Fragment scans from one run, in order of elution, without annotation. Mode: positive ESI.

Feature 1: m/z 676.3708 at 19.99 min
     Ion m/z       Height
=========================
     148.067           40
     154.077           22
     251.140            4
     285.121            4
     285.259           11
     397.182            6
     398.210          100
     478.137            7

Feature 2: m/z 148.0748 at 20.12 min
     Ion m/z       Height
=========================
     103.054            9
     105.070           69
     130.064           44
     148.078          100

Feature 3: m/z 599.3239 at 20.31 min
     Ion m/z       Height
=========================
      76.007            5
     105.070           84
     122.094           59
     148.073          100
     208.161            9
     269.163           27
     402.394            4

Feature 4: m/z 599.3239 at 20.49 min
     Ion m/z       Height
=========================
      77.039            8
     103.054            6
     105.069          100
     122.095           35
     148.076           25
     269.163           10

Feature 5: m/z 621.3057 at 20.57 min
     Ion m/z       Height
=========================
     109.040           46
     285.003           18
     291.146           99
     291.786            7
     291.953            5
     292.028            5
     317.115            8
     456.233           94
     456.719           15
     621.304          100

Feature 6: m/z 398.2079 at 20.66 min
     Ion m/z       Height
=========================
      51.023           12
      84.044           35
     105.068          100
     122.093           58
     130.047           16
     188.091            6
     205.194            4
     234.109           26
     251.117           14

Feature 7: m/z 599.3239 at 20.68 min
     Ion m/z       Height
=========================
      77.039            7
      79.051            6
      86.055            5
     103.051           16
     105.069          100
     120.078           17
     122.093           23
     130.062            7
     131.043           14
     148.073           17
     269.158           16
     326.111            7
     347.159            5

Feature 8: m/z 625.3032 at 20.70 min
     Ion m/z       Height
=========================
      93.065            7
     120.081          100
     131.046            5
     149.059           14
     166.084           76
     324.173            3

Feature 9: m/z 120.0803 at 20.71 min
     Ion m/z       Height
=========================
      91.049           22
      93.069           40
     103.053          100
     120.078           87

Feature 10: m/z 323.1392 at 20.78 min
     Ion m/z       Height
=========================
     223.078           32
     223.123            4
     231.081           27
     233.138            6
     244.055           13
     247.089          100
     249.147           18
     262.097            5
     265.089           20
     267.058            4
     275.081           43
     276.119           18
     277.128           36
     280.071           23
     281.084           32
     287.081           65
     288.136            8
     290.113           14
     306.129           15
     308.113           23

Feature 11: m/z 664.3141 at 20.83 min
     Ion m/z       Height
=========================
     103.050            9
     118.059            5
     120.086            6
     146.056            5
     149.062            5
     159.089           12
     188.068          100
     205.094           11
     313.120            4

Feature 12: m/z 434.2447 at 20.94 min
     Ion m/z       Height
=========================
      77.035            5
     105.070          100
     106.078            3
     122.098           14
     148.079           11
     269.167            6
     297.111            4

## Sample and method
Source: Streptomyces sp.
Mass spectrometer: 6530A Q-TOF LC/MS
This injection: strain: KL118A; latitude and longitude as deposited: 18.06 N, 89.48 W
Dataset: Mexican Actinobacterial Isolates
Repository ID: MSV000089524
